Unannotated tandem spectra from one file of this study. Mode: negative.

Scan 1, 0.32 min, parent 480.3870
  61.9881: 50
  79.9553: 64
  83.0482: 32
  96.9605: 100
  114.9222: 32
  116.9270: 50
  124.0137: 32
  146.9658: 64
  218.0253: 18
  220.1428: 18
  228.0333: 18
  237.0549: 18
  240.2092: 18
  248.9648: 32
  252.9720: 18
  253.9744: 18
  255.2346: 18
  257.9426: 64
  258.0577: 18
  263.0618: 18
  282.9696: 18
  291.0881: 18
  310.1122: 18
  311.1723: 18
  312.1597: 32
  314.0172: 18
  320.1530: 18
  325.1865: 32
  335.0393: 32
  337.2035: 18
  388.9195: 32
  416.8832: 32
  425.8922: 32
  443.3790: 32
  443.8822: 32
  453.3054: 32

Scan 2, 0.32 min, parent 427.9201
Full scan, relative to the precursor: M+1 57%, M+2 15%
  61.9892: 86
  68.9946: 86
  77.0913: 86
  79.9540: 100
  96.9605: 100
  98.9648: 86
  101.0037: 86
  121.9349: 86
  124.0106: 86
  126.9084: 86
  137.9844: 86
  140.9818: 86
  147.9487: 86
  157.0834: 86
  208.9603: 86
  216.0874: 86
  245.0005: 86
  248.8805: 86
  255.9220: 86
  256.2301: 86
  257.9336: 86
  261.9643: 86
  264.0039: 86
  264.1455: 86
  265.0439: 86
  269.9856: 86
  285.9513: 86
  300.0439: 100
  307.0536: 86
  314.8694: 86
  316.0650: 86
  320.8901: 86
  339.1883: 86
  340.1284: 86
  342.1244: 86
  410.9222: 100

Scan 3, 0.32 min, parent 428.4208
  61.9887: 21
  62.9829: 21
  87.0113: 21
  96.9598: 25
  101.0044: 25
  105.0409: 21
  115.0766: 21
  126.9028: 25
  130.0615: 21
  138.0694: 21
  146.0379: 21
  150.0354: 21
  159.0631: 21
  160.1692: 21
  167.0497: 21
  179.0324: 21
  246.0187: 21
  255.0312: 21
  255.2288: 25
  260.1103: 21
  262.9784: 21
  298.2535: 21
  299.0477: 25
  300.0424: 100
  307.0669: 21
  322.0123: 21
  325.1925: 50
  339.2048: 50
  340.0828: 21
  342.0188: 21
  343.8978: 21
  346.9039: 21
  347.8730: 21
  348.8777: 21
  351.0570: 21
  354.1339: 21

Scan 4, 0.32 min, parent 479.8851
  92.9302: 21
  96.9598: 100
  114.9259: 21
  117.9114: 21
  119.9482: 21
  126.0541: 21
  146.9700: 25
  173.9655: 21
  183.0313: 21
  214.1159: 21
  221.9823: 21
  244.0214: 21
  250.1290: 21
  251.9592: 21
  263.0581: 21
  274.0588: 21
  280.9318: 21
  304.8595: 21
  311.1633: 21
  318.8929: 21
  319.8623: 21
  326.0902: 21
  336.8820: 21
  343.8952: 21
  346.8725: 21
  352.8762: 21
  353.8827: 21
  354.0493: 21
  360.8428: 21
  374.8223: 21
  376.9447: 25
  383.9204: 21
  387.9124: 21
  403.8323: 21
  405.8993: 21
  425.8903: 25

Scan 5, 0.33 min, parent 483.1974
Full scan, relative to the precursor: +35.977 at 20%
  59.0157: 100
  61.9909: 100
  79.9547: 86
  89.0271: 86
  92.9288: 86
  96.9585: 100
  119.9528: 86
  140.0131: 86
  146.9649: 86
  166.0359: 86
  170.0216: 86
  173.0455: 86
  187.0111: 86
  199.1020: 86
  200.0688: 86
  200.8766: 86
  208.9937: 86
  318.0678: 100
  321.1026: 86
  332.9626: 86
  339.2048: 86
  350.8991: 100
  355.2137: 86
  359.0618: 86
  364.0426: 86
  369.0523: 86
  376.9856: 86
  379.0239: 86
  395.2566: 86
  403.1774: 86
  405.2257: 86
  409.3067: 86
  412.9369: 86
  418.0241: 86
  443.2025: 100
  465.2565: 100

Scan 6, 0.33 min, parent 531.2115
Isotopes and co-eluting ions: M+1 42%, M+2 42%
  61.9865: 50
  78.9164: 25
  92.9234: 25
  96.9612: 25
  112.0159: 21
  116.9338: 21
  119.9451: 21
  126.9060: 50
  155.0810: 25
  168.9805: 25
  171.0970: 21
  180.9838: 21
  279.2220: 25
  281.2499: 25
  311.1509: 25
  325.1849: 25
  371.0067: 25
  409.1191: 25
  411.6613: 50
  426.9611: 25
  433.2124: 25
  444.1645: 25
  449.2018: 21
  449.8662: 21
  450.8892: 25
  451.2234: 100
  452.1971: 21
  457.8748: 25
  468.2075: 25
  470.6555: 25
  473.2688: 25
  487.1820: 25
  490.9050: 25
  493.7956: 25
  495.1268: 25
  512.1915: 25

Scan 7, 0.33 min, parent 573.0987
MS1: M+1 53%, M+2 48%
  61.9909: 100
  129.0282: 43
  146.9564: 50
  164.0788: 43
  180.9913: 43
  237.0537: 43
  240.9926: 43
  305.0337: 50
  310.8882: 43
  311.2873: 43
  318.9782: 43
  325.1925: 43
  337.0858: 43
  415.0699: 43
  421.1762: 50
  432.0316: 43
  436.7970: 43
  449.1839: 43
  450.1554: 43
  456.1383: 43
  457.1804: 43
  459.0211: 43
  459.9640: 43
  467.7849: 43
  471.2471: 43
  472.9265: 43
  476.7451: 43
  481.1029: 43
  487.8832: 43
  488.1378: 43
  491.1386: 43
  492.9060: 43
  493.1307: 100
  511.1202: 50
  531.2509: 50
  536.7162: 50

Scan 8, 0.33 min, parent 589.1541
  61.9898: 43
  293.0199: 43
  293.1330: 43
  294.8920: 43
  321.8308: 43
  322.1031: 43
  449.1988: 100
  451.2174: 50
  467.2137: 43
  468.9193: 43
  470.2318: 43
  470.8506: 43
  472.1658: 43
  483.0962: 43
  483.9151: 43
  485.1493: 50
  487.0021: 43
  487.2316: 50
  491.0140: 43
  491.9923: 43
  493.0714: 43
  499.3227: 43
  503.9431: 43
  506.8243: 50
  507.2104: 43
  508.7782: 43
  509.0192: 43
  509.1714: 100
  511.4094: 43
  515.1887: 43
  523.8658: 43
  526.2261: 43
  527.1581: 43
  529.0862: 43
  531.2185: 43
  553.1609: 50

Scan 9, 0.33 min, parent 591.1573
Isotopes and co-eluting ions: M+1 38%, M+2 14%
  57.0354: 43
  146.9649: 100
  232.9283: 43
  257.9345: 43
  298.1492: 50
  317.9425: 43
  330.8658: 43
  332.9575: 43
  337.1787: 43
  343.2466: 43
  346.8463: 43
  444.9142: 43
  448.8236: 43
  449.1660: 43
  451.2294: 43
  453.2047: 43
  454.9146: 43
  458.2267: 43
  459.3163: 43
  465.2020: 43
  466.8614: 43
  467.0315: 43
  472.8134: 43
  474.8905: 43
  485.1679: 43
  487.8894: 43
  490.2887: 43
  490.8241: 43
  505.0542: 43
  511.0313: 43
  528.7856: 43
  528.9504: 50
  531.1796: 43
  537.9639: 43
  555.1359: 100
  589.1393: 100

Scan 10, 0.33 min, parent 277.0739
  40.0203: 67
  43.0005: 33
  44.0154: 29
  59.0108: 29
  61.9870: 67
  79.9540: 100
  81.9492: 33
  85.0282: 29
  89.9410: 29
  94.0287: 29
  95.9585: 29
  96.9633: 33
  98.0345: 29
  99.0096: 29
  103.0406: 29
  108.9913: 29
  112.0077: 29
  116.9665: 29
  158.9967: 67
  176.9317: 67
  182.0451: 33
  196.9712: 67
  198.9147: 29
  204.0993: 29
  205.0238: 29
  205.1687: 29
  223.1240: 33
  223.7647: 33
  223.9792: 33
  224.1811: 33
  225.9183: 67
  226.1105: 33
  226.7364: 33
  227.8742: 33
  236.9835: 67
  248.9581: 67

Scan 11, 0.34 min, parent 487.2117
  59.0125: 17
  61.9898: 20
  79.9584: 40
  80.9606: 17
  92.0180: 17
  125.0888: 17
  129.0538: 17
  146.9598: 20
  151.9989: 17
  175.0125: 17
  183.0732: 17
  221.1456: 17
  225.1109: 17
  249.1054: 17
  255.2333: 17
  268.1263: 17
  283.2567: 17
  297.2157: 17
  306.0580: 17
  326.9460: 17
  342.9889: 17
  351.2941: 17
  352.8999: 17
  368.9875: 17
  381.0758: 17
  382.0448: 17
  391.1769: 17
  402.2214: 17
  404.9825: 20
  407.2339: 40
  424.9309: 17
  425.2931: 20
  430.4878: 17
  436.9586: 17
  451.2264: 100
  485.6726: 40

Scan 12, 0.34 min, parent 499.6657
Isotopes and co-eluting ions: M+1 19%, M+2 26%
  119.9420: 33
  126.9091: 29
  146.9717: 29
  171.0695: 29
  179.8984: 29
  185.0503: 29
  201.9017: 29
  221.0788: 29
  245.0410: 29
  283.8625: 29
  289.0833: 29
  292.0873: 29
  335.8948: 29
  352.8551: 29
  360.7761: 29
  370.1248: 29
  370.8579: 29
  380.8537: 29
  392.0946: 29
  393.8915: 29
  397.8759: 29
  398.0021: 29
  399.8687: 29
  404.8976: 29
  412.0835: 29
  415.0299: 29
  419.1282: 29
  419.3296: 29
  419.7441: 29
  421.3060: 29
  427.2370: 29
  439.3354: 33
  447.1609: 29
  451.2264: 67
  452.3226: 29
  487.2037: 100

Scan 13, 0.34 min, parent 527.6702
  61.9887: 11
  75.0134: 5
  146.9649: 11
  163.8899: 5
  168.9860: 5
  179.8475: 5
  201.0221: 5
  213.0028: 6
  219.0649: 5
  238.9898: 5
  254.9684: 5
  260.1035: 5
  283.8672: 5
  287.0988: 5
  288.8922: 5
  306.0114: 5
  342.9447: 5
  352.8604: 5
  365.8386: 5
  374.8359: 5
  377.6653: 11
  407.6509: 17
  408.8321: 5
  410.1516: 6
  411.8724: 5
  412.1234: 5
  416.8297: 5
  436.3096: 5
  440.3345: 5
  446.1867: 5
  448.0052: 5
  449.2971: 5
  460.6937: 5
  467.3200: 6
  467.6512: 100
  483.2136: 6

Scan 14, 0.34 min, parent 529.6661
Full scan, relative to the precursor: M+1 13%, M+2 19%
  96.9557: 50
  180.0605: 43
  192.0449: 43
  221.1414: 43
  243.8809: 43
  248.9502: 43
  257.2105: 43
  270.7930: 43
  294.9958: 43
  304.8497: 43
  349.6577: 50
  379.6561: 100
  381.6577: 50
  405.7889: 50
  417.3406: 43
  433.0721: 43
  438.2580: 43
  438.8141: 43
  439.8922: 43
  440.0632: 43
  440.2991: 50
  442.8239: 43
  443.3238: 43
  443.8358: 43
  444.0846: 43
  446.9885: 43
  449.3090: 43
  449.9467: 43
  453.4950: 43
  456.0183: 43
  456.2524: 43
  467.8761: 50
  468.1710: 50
  469.1993: 50
  469.3881: 43
  469.7505: 50

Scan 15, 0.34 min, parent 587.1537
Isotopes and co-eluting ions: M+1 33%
  94.9911: 86
  103.0284: 86
  146.9734: 86
  177.9041: 86
  185.0713: 100
  188.0792: 86
  198.0168: 86
  201.0221: 86
  269.1928: 86
  299.0137: 86
  303.0734: 86
  307.1235: 86
  309.2723: 86
  310.3013: 86
  322.9940: 86
  323.2163: 86
  336.9826: 86
  359.1604: 86
  393.9975: 86
  401.9537: 86
  428.8885: 86
  431.8388: 86
  433.8415: 86
  442.9984: 86
  449.1213: 86
  462.7924: 86
  483.1549: 86
  486.2054: 86
  501.7656: 86
  506.8117: 86
  507.1218: 100
  511.1997: 86
  513.2607: 86
  517.8619: 86
  524.9857: 86
  529.2834: 86

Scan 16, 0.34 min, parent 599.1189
  96.9585: 12
  118.9284: 12
  157.9679: 12
  159.0064: 12
  169.0280: 12
  177.9059: 12
  179.8984: 12
  241.0603: 12
  242.9688: 12
  248.9657: 12
  254.9078: 12
  264.9625: 12
  277.0097: 12
  292.2170: 12
  321.0220: 12
  329.0380: 12
  335.2847: 14
  343.0097: 12
  363.0699: 12
  384.9758: 12
  425.9222: 12
  471.0611: 12
  474.8752: 12
  489.1225: 12
  496.8105: 12
  500.9035: 12
  507.1313: 12
  516.2130: 12
  516.9636: 12
  517.1042: 12
  519.1194: 100
  519.2795: 14
  527.0646: 28
  536.9409: 14
  563.0542: 14
  587.0706: 14

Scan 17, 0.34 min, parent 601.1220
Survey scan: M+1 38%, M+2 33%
  116.9277: 21
  121.9356: 21
  126.9772: 21
  166.0522: 21
  195.0715: 21
  206.9246: 21
  238.9919: 21
  264.1282: 21
  265.1409: 21
  266.8645: 21
  297.1479: 21
  299.2689: 21
  300.0230: 21
  305.2154: 21
  307.0595: 21
  309.2773: 21
  460.8505: 21
  473.0915: 21
  476.8188: 21
  489.2127: 21
  495.1080: 21
  499.8881: 21
  501.2180: 21
  501.3690: 21
  502.2222: 21
  509.1048: 21
  519.1099: 50
  519.4941: 21
  520.8114: 25
  521.1514: 100
  521.7226: 25
  527.0549: 21
  563.0409: 25
  565.0634: 25
  599.0141: 25
  599.1448: 25

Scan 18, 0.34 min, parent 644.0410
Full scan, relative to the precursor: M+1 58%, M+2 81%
  43.0009: 43
  61.9898: 43
  119.9497: 43
  146.9666: 100
  192.0002: 43
  215.9602: 43
  225.9657: 43
  255.2400: 43
  267.0114: 43
  316.0710: 43
  359.1098: 43
  378.1598: 43
  396.9683: 43
  421.9957: 43
  424.1607: 43
  439.8628: 43
  442.0494: 43
  466.0207: 43
  467.1530: 43
  478.0070: 43
  481.1862: 43
  483.8594: 43
  483.9615: 43
  487.0672: 43
  498.0078: 43
  501.0513: 43
  515.8395: 43
  518.0953: 43
  519.1259: 43
  521.2059: 50
  529.2834: 43
  537.9117: 43
  563.3110: 43
  601.0313: 50
  601.3138: 50
  641.9842: 50

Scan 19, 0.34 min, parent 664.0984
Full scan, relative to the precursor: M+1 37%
  61.9987: 50
  89.0231: 43
  123.0165: 43
  169.9886: 43
  173.0012: 43
  191.0453: 43
  204.9322: 43
  205.9998: 43
  215.0525: 43
  251.9659: 43
  286.9321: 43
  300.0352: 43
  357.8273: 43
  362.0531: 43
  373.2459: 43
  378.9445: 43
  380.0478: 43
  384.8793: 43
  397.9993: 43
  407.0468: 43
  438.8936: 43
  449.3149: 43
  465.2959: 43
  476.0488: 43
  507.8879: 43
  540.9667: 43
  543.3423: 43
  546.6591: 43
  554.7386: 43
  558.6811: 43
  563.0109: 43
  565.6983: 43
  601.9446: 50
  644.0261: 100
  644.2864: 50
  661.9991: 100

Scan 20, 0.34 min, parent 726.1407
  146.9666: 12
  231.9364: 10
  284.2699: 10
  287.0202: 10
  332.7395: 10
  359.9358: 10
  364.0533: 10
  371.0013: 10
  408.9912: 10
  424.2302: 10
  445.2581: 10
  463.9903: 10
  488.1875: 10
  530.6227: 10
  537.7357: 10
  538.1268: 10
  539.9964: 12
  544.8600: 10
  566.7182: 10
  588.5459: 10
  589.0949: 10
  594.6643: 10
  644.6717: 10
  645.7819: 10
  646.1855: 10
  646.3177: 10
  646.6821: 10
  662.1546: 10
  663.0554: 10
  664.0617: 100
  664.3152: 12
  665.1812: 10
  666.6172: 10
  682.0571: 10
  682.7362: 10
  689.8968: 10

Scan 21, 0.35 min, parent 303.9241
  61.9870: 19
  80.9169: 7
  221.9500: 11
  223.9581: 100

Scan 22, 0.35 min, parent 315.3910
  45.0003: 12
  59.0125: 12
  61.9909: 12
  72.9934: 11
  74.9891: 11
  76.9883: 11
  79.9584: 100
  80.9644: 12
  81.9549: 11
  83.0219: 12
  89.0231: 25
  109.9492: 11
  113.0370: 11
  125.0935: 11
  126.0557: 11
  126.9044: 11
  142.0240: 11
  156.9522: 11
  161.0597: 11
  171.1044: 12
  220.1499: 12
  223.0284: 25
  223.1438: 11
  223.9443: 12
  225.0076: 11
  225.1763: 11
  229.9993: 11
  232.9198: 11
  234.9380: 12
  235.1664: 25
  235.9666: 12
  243.2032: 11
  248.9746: 12
  255.2422: 37
  271.0914: 12
  297.0583: 12

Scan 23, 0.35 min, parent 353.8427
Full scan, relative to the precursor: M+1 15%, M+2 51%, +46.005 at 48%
  79.9572: 12
  96.9612: 8
  271.8694: 12
  273.8681: 100

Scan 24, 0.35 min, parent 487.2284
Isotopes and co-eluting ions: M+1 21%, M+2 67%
  59.0157: 6
  79.9572: 69
  80.9644: 12
  415.2532: 12
  451.2234: 100

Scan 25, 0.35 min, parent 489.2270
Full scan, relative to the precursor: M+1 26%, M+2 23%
  79.9572: 29
  80.9669: 6
  81.9562: 6
  283.1124: 100
  409.0680: 6
  415.2475: 11
  451.2145: 30
  453.2227: 33
  487.2099: 51
  487.6722: 6

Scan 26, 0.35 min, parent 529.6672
  79.9559: 11
  96.9626: 11
  163.0005: 11
  164.8953: 11
  235.8651: 11
  250.2023: 11
  253.2301: 11
  257.1407: 11
  283.1124: 52
  349.6603: 26
  387.1295: 11
  438.2462: 13
  439.3177: 13
  441.4144: 13
  445.0090: 11
  449.2435: 13
  449.6784: 11
  449.8632: 13
  450.0987: 13
  450.9279: 11
  451.2354: 26
  453.2227: 52
  453.6536: 11
  454.2314: 11
  455.2744: 11
  456.9340: 11
  457.9259: 11
  468.1710: 11
  469.1506: 11
  469.8297: 11
  471.1800: 11
  473.2872: 11
  475.0743: 11
  488.9205: 11
  489.1940: 100
  489.9154: 13

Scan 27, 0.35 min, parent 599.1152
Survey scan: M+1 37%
  61.9920: 21
  119.9497: 21
  126.9028: 100
  146.9581: 25
  178.9647: 21
  186.0821: 21
  193.9504: 21
  220.9471: 21
  239.0962: 21
  255.2310: 21
  271.0012: 21
  275.0485: 21
  275.1953: 21
  283.2638: 21
  291.0938: 21
  464.9141: 21
  465.2990: 21
  470.8080: 21
  471.2593: 21
  475.2091: 21
  483.3094: 21
  485.1091: 21
  490.9113: 21
  492.0079: 21
  516.0694: 21
  516.8262: 21
  517.3408: 21
  518.8377: 21
  519.1194: 100
  524.7829: 21
  529.2252: 21
  529.3868: 21
  529.9172: 21
  536.2768: 21
  558.9601: 25
  563.0342: 25

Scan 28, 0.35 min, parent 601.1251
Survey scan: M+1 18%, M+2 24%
  61.9876: 50
  78.9214: 43
  119.9436: 43
  148.9666: 43
  185.9096: 43
  236.0357: 43
  241.2196: 43
  293.9661: 43
  297.1019: 43
  298.9845: 43
  309.0524: 50
  322.9183: 43
  337.3077: 43
  345.1055: 43
  363.1101: 43
  366.0241: 43
  368.0837: 43
  377.4059: 43
  409.1646: 43
  413.1111: 43
  414.9383: 43
  432.2419: 43
  439.2146: 43
  501.0261: 43
  501.8097: 43
  508.9653: 43
  510.1771: 43
  519.1226: 50
  520.7825: 50
  520.8852: 50
  521.1610: 100
  521.3696: 43
  521.7194: 43
  527.0420: 50
  528.9375: 43
  599.4028: 50

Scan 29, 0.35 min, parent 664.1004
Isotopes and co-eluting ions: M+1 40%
  146.9632: 43
  205.0147: 43
  255.2333: 43
  280.2656: 43
  283.8743: 43
  294.9210: 43
  355.1951: 43
  357.0356: 43
  378.9938: 43
  408.0823: 43
  435.8900: 43
  436.3243: 43
  458.1033: 43
  482.7596: 43
  511.1457: 43
  521.1354: 50
  543.1916: 43
  546.0809: 43
  557.9273: 43
  562.8008: 43
  563.0909: 43
  579.1368: 100
  583.4330: 43
  583.8472: 43
  584.2649: 50
  590.0845: 43
  598.2543: 43
  599.1758: 43
  601.0348: 50
  601.3586: 100
  601.6999: 43
  610.2618: 43
  619.5241: 43
  623.9427: 43
  628.1833: 43
  647.3112: 43

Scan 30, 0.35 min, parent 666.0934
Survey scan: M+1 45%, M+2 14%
  664.0726: 100

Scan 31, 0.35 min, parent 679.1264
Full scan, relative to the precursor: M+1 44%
  666.0513: 100

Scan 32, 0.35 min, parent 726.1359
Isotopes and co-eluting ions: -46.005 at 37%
  79.9572: 43
  172.9605: 43
  190.9579: 43
  191.7899: 43
  197.0825: 43
  210.9159: 43
  215.9871: 43
  230.9978: 43
  240.0598: 43
  249.0123: 43
  258.0789: 43
  261.8811: 43
  303.8861: 43
  376.7374: 43
  406.7038: 43
  433.1598: 43
  472.0620: 43
  498.0674: 43
  503.7602: 43
  504.8774: 43
  539.0237: 43
  544.9978: 43
  549.9036: 43
  562.5042: 43
  568.3017: 43
  599.3788: 43
  605.0379: 43
  620.0349: 43
  621.0361: 43
  624.7643: 43
  625.8502: 43
  628.7681: 43
  638.0060: 43
  645.3534: 43
  679.0912: 100
  679.3805: 100

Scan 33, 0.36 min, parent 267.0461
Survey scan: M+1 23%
  46.9993: 6
  59.0162: 26
  61.9892: 6
  75.0067: 6
  78.9220: 6
  79.9603: 42
  80.9675: 13
  81.9492: 7
  82.9790: 7
  90.0077: 6
  92.9295: 6
  95.9475: 6
  96.9619: 26
  98.9662: 7
  108.0193: 6
  111.0031: 6
  114.9794: 6
  120.9576: 6
  122.9783: 7
  124.0184: 6
  127.1285: 6
  129.0929: 6
  135.0356: 13
  136.0073: 6
  139.9957: 6
  159.0410: 26
  171.1348: 20
  172.0479: 7
  178.9995: 6
  179.1443: 6
  181.9408: 6
  185.0972: 20
  187.0736: 100
  187.8490: 6
  190.7823: 6
  192.9878: 6

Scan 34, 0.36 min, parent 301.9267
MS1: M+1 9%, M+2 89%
  61.9898: 7
  78.9214: 5
  221.9509: 100
  222.0619: 5

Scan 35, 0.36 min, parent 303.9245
  61.9865: 8
  80.9138: 5
  221.9551: 7
  223.9527: 100
  224.0853: 8

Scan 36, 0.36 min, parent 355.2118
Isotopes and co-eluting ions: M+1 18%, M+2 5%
  199.0068: 100
  200.0132: 15
  275.2373: 22

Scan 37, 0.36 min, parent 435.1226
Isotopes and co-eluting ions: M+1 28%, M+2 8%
  199.0028: 4
  355.0415: 6
  355.1925: 100
  371.1394: 14

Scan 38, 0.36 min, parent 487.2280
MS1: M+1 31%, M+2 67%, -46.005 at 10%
  79.9572: 17
  343.1659: 7
  355.0442: 7
  371.1421: 7
  415.2418: 10
  435.1040: 100
  451.2264: 55

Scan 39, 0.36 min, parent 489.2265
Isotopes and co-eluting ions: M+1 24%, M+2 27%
  79.9559: 4
  283.1077: 100
  451.2264: 10
  453.2346: 6
  487.2037: 4

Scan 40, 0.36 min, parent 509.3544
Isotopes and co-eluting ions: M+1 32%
  78.9201: 10
  79.9584: 35
  203.0155: 10
  226.0480: 10
  232.9991: 10
  243.0345: 23
  246.1510: 10
  247.0602: 10
  283.1124: 95
  283.2685: 35
  369.1711: 12
  410.0747: 10
  417.2516: 10
  420.2020: 10
  424.2562: 12
  427.2254: 10
  429.1155: 23
  429.3106: 10
  429.7766: 10
  429.9485: 10
  435.1040: 12
  437.1760: 10
  437.8227: 10
  439.0409: 10
  447.3124: 10
  449.1482: 10
  449.8304: 10
  451.2324: 35
  453.2376: 23
  463.1643: 12
  465.1383: 12
  470.8842: 10
  480.1540: 10
  489.1971: 100
  489.6946: 10
  507.7422: 12

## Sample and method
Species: Haliotis discus hannai
Instrument: ABI Sciex 5600 TripleTOF
Preparation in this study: Hepatopancreas of three pooled abalones ground in liquid nitrogen, extracted with methanol:acetonitrile:water 2:2:1, dried and reconstituted; HILIC UHPLC (BEH Amide) on TripleTOF 6600, positive and negative mode.
Sample: acclimation: 30 °C for 62 days; treatment: 31 °C acute heat for 3 hours; method: negative ion mode, HILIC; material: hepatopancreas; heat exposure: group H exposure to 31°C for 3hours
Dataset: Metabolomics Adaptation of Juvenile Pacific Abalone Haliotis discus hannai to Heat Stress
